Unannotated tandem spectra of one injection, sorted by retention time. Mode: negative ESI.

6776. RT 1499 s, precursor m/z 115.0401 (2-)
1. 59.0133 233
2. 71.0134 55
3. 71.0498 1000
4. 73.0404 45
5. 74.9610 31
6. 81.3809 39
7. 97.0295 170
8. 115.0400 586

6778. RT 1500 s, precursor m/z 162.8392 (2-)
1. 162.8393 1000
2. 162.8935 21

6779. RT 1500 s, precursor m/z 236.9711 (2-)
1. 59.0133 1000
2. 133.9683 75
3. 177.9580 74

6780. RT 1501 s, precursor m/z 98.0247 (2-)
1. 50.1977 8
2. 51.8267 6
3. 55.4817 6
4. 58.4194 7
5. 62.0470 8
6. 64.4806 7
7. 66.5003 10
8. 71.4100 6
9. 75.8792 7
10. 86.8246 9
11. 93.9051 7
12. 95.2939 8
13. 98.0248 1000

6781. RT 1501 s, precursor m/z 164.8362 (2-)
1. 118.8992 11
2. 122.8943 6
3. 164.8363 1000

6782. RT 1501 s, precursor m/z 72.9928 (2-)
1. 51.5403 11
2. 59.3504 10
3. 63.8584 11
4. 72.9927 1000
5. 80.0600 12
6. 81.5596 11

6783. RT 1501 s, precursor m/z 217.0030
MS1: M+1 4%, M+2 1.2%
1. 59.0133 1000
2. 174.9926 425
3. 217.0031 90

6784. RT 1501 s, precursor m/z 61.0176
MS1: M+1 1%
1. 60.9880 62
2. 60.9925 28
3. 61.0176 1000

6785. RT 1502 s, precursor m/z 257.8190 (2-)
1. 219.8455 480
2. 221.8425 1000

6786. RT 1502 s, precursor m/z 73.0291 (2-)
1. 59.9910 10
2. 64.4245 11
3. 67.4426 11
4. 70.3744 10
5. 73.0291 1000
6. 77.2564 11

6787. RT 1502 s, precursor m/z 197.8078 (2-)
1. 160.8422 375
2. 162.8392 1000
3. 197.8081 546

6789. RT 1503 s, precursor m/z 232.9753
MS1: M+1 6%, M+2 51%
1. 59.0133 1000
2. 188.9857 72

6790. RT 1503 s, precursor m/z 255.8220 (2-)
1. 219.8455 1000

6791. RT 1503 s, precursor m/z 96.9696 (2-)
1. 78.9588 1000
2. 96.9696 230

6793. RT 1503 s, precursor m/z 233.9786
1. 59.0133 1000
2. 60.0166 302
3. 189.9891 49

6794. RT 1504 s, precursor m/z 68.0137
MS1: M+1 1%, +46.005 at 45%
1. 50.0030 552
2. 65.9981 31
3. 68.0138 1000

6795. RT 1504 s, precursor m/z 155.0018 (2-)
1. 59.0131 524
2. 68.2577 397
3. 71.1599 459
4. 72.3560 441
5. 72.9928 479
6. 77.6195 447
7. 78.9587 613
8. 82.7403 440
9. 88.8432 362
10. 90.7860 420
11. 94.1356 435
12. 96.9696 970
13. 98.4033 489
14. 111.0452 560
15. 111.0816 510
16. 113.0610 862
17. 139.8924 1000
18. 146.7976 431
19. 152.2518 397
20. 161.2748 475
21. 172.9583 505

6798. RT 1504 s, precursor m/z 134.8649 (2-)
1. 107.0503 7
2. 134.8655 1000

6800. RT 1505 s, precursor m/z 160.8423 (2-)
1. 160.8422 1000
2. 160.8925 9
3. 160.9143 8

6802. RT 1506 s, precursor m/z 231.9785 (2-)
1. 59.0133 1000
2. 187.9888 94

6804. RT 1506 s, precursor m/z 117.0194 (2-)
1. 73.0291 1000
2. 99.0088 92
3. 117.0194 300

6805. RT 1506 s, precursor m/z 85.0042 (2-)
1. 50.8160 9
2. 57.9928 93
3. 70.2128 11
4. 78.6393 12
5. 82.4748 11
6. 85.0042 1000
7. 89.0527 14
8. 96.0059 10
9. 101.8170 12

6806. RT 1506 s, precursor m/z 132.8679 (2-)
1. 71.0135 120
2. 72.9927 29
3. 89.0242 16
4. 115.0038 285
5. 132.8680 1000

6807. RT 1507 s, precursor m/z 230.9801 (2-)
1. 59.0133 1000
2. 186.9907 60

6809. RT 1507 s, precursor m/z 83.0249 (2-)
1. 50.2266 35
2. 50.5126 31
3. 53.6686 26
4. 55.4586 28
5. 56.0952 33
6. 56.4334 35
7. 57.3390 31
8. 60.8648 32
9. 65.0140 67
10. 65.9979 39
11. 77.6708 31
12. 83.0249 1000
13. 98.3687 34
14. 102.5049 36

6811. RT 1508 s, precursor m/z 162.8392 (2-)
1. 162.8393 1000
2. 162.8936 19

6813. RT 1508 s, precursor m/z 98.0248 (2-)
1. 52.5934 5
2. 55.2423 6
3. 57.1357 6
4. 62.5475 7
5. 70.6744 6
6. 71.0132 9
7. 89.3701 6
8. 92.8589 7
9. 94.5803 8
10. 98.0248 1000
11. 105.1281 7
12. 105.7054 7
13. 114.3917 7

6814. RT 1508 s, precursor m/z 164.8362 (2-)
1. 118.8991 11
2. 164.8363 1000

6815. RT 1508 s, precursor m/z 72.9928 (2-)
1. 51.0780 10
2. 51.1027 10
3. 53.2252 10
4. 54.8146 10
5. 57.2977 12
6. 72.9927 1000
7. 75.4266 11
8. 81.7834 14
9. 84.9719 11
10. 86.1816 13
11. 87.5104 11

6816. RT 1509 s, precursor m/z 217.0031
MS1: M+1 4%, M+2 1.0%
1. 59.0133 1000
2. 174.9926 456
3. 217.0030 101

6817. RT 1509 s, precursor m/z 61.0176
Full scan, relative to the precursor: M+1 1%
1. 60.9881 66
2. 60.9926 30
3. 61.0176 1000

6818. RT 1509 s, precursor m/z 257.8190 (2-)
1. 219.8456 461
2. 221.8425 1000

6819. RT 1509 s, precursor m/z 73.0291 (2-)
1. 56.3379 13
2. 56.6214 10
3. 57.3255 11
4. 58.7062 10
5. 59.3890 10
6. 61.9737 11
7. 62.1247 10
8. 67.6348 10
9. 73.0291 1000

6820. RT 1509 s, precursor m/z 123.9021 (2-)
1. 54.0608 6
2. 60.1033 7
3. 62.2355 8
4. 67.5667 7
5. 69.6284 6
6. 74.1661 6
7. 74.9214 6
8. 74.9650 7
9. 80.1742 6
10. 88.7332 7
11. 92.4738 7
12. 97.3204 8
13. 101.0588 7
14. 114.6020 8
15. 123.9021 1000
16. 128.8922 8

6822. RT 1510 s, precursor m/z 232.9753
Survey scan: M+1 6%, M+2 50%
1. 59.0133 1000
2. 188.9857 70

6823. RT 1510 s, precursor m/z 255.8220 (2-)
1. 219.8455 1000

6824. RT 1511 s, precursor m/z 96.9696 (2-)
1. 78.9588 1000
2. 96.9696 210

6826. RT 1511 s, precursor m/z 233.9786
1. 59.0133 1000
2. 60.0166 339
3. 189.9885 53

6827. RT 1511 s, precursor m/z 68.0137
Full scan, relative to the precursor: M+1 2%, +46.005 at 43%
1. 50.0030 563
2. 65.9981 25
3. 68.0137 1000

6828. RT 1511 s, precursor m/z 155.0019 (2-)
1. 54.7415 333
2. 56.0778 382
3. 58.4760 334
4. 59.0132 1000
5. 59.9974 342
6. 60.8167 350
7. 67.5470 378
8. 68.3625 351
9. 77.9122 446
10. 85.3799 363
11. 87.1200 421
12. 96.9697 994
13. 111.0816 500
14. 111.7485 459
15. 121.1482 439
16. 131.5184 429
17. 137.0602 462
18. 139.8922 663

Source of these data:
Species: Mus musculus
Mass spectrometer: Thermo Exactive Plus Orbitrap
Preparation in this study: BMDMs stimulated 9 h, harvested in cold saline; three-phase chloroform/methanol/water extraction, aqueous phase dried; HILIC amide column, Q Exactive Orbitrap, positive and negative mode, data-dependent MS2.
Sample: genotype: wild type; time: 9 h; treatment: cystine starvation plus LPS; method: HILIC, negative mode; material: bone marrow-derived macrophages
Project: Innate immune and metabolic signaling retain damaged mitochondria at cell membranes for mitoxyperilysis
